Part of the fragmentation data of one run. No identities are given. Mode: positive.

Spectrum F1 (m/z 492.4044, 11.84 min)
peaks = {164.9197: 383, 204.9817: 563, 222.9926: 399, 317.1031: 387, 322.8171: 999, 335.1185: 676, 340.8259: 367, 357.1504: 479, 372.1660: 717, 407.7962: 843}

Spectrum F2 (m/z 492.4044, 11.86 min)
peaks = {306.9444: 68, 317.1507: 131, 357.0757: 64, 372.2422: 100, 380.1027: 83, 433.0738: 93, 456.2201: 71, 474.2281: 449, 475.2420: 102, 483.7531: 999}

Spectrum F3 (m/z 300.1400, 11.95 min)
peaks = {169.1125: 49, 171.0429: 92, 228.1137: 68, 240.0930: 71, 241.0223: 105, 242.1612: 53, 254.1934: 155, 264.1904: 73, 282.1307: 258, 283.1622: 999}

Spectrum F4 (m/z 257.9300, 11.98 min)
peaks = {117.0423: 137, 155.1841: 128, 196.9441: 257, 198.1045: 140, 215.2030: 310, 216.1129: 168, 217.2418: 169, 222.0198: 126, 240.2217: 999, 241.1106: 858}

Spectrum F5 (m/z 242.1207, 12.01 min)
peaks = {135.9749: 105, 180.9903: 148, 181.9976: 579, 183.1276: 106, 184.1906: 282, 200.0537: 181, 206.1582: 134, 207.2390: 99, 224.0615: 999, 225.0772: 345}

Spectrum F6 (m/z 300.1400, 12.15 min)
peaks = {192.9313: 88, 193.9606: 81, 205.2548: 88, 207.0626: 148, 212.2031: 229, 239.9124: 325, 270.0256: 74, 282.1991: 999, 283.1555: 591, 300.1429: 102}

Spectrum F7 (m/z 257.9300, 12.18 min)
peaks = {110.9891: 380, 141.0465: 165, 169.0327: 190, 197.0313: 246, 197.9846: 522, 201.1809: 260, 213.0406: 167, 215.0421: 465, 240.1214: 999, 241.0989: 799}

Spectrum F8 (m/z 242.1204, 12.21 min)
peaks = {81.0317: 137, 156.1166: 192, 172.1291: 204, 182.0805: 719, 184.0790: 198, 199.9767: 285, 207.0845: 143, 213.7506: 199, 224.1610: 999, 225.1711: 362}

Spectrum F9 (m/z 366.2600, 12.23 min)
peaks = {115.8674: 137, 127.1058: 140, 208.1081: 164, 222.0801: 136, 240.9818: 125, 320.2939: 999, 321.2992: 332, 324.8502: 432, 331.3370: 270, 349.3455: 501}

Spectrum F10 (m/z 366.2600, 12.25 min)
peaks = {198.1285: 110, 254.1837: 130, 260.2235: 122, 279.2171: 160, 306.0966: 124, 320.3710: 213, 321.3456: 141, 331.3048: 297, 348.2207: 782, 349.2395: 999}

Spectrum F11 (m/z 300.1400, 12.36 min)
peaks = {126.9732: 95, 137.1771: 107, 222.2802: 110, 237.1390: 115, 238.1777: 95, 241.1809: 182, 258.8839: 179, 265.2428: 169, 282.1950: 710, 283.2144: 999}

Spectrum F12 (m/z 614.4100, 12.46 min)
peaks = {227.1543: 62, 341.1749: 51, 415.2073: 363, 529.0485: 79, 553.8540: 85, 579.3822: 103, 585.4561: 56, 596.3970: 188, 597.3400: 999, 606.0952: 51}

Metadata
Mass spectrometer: LTQ Velos ETD
This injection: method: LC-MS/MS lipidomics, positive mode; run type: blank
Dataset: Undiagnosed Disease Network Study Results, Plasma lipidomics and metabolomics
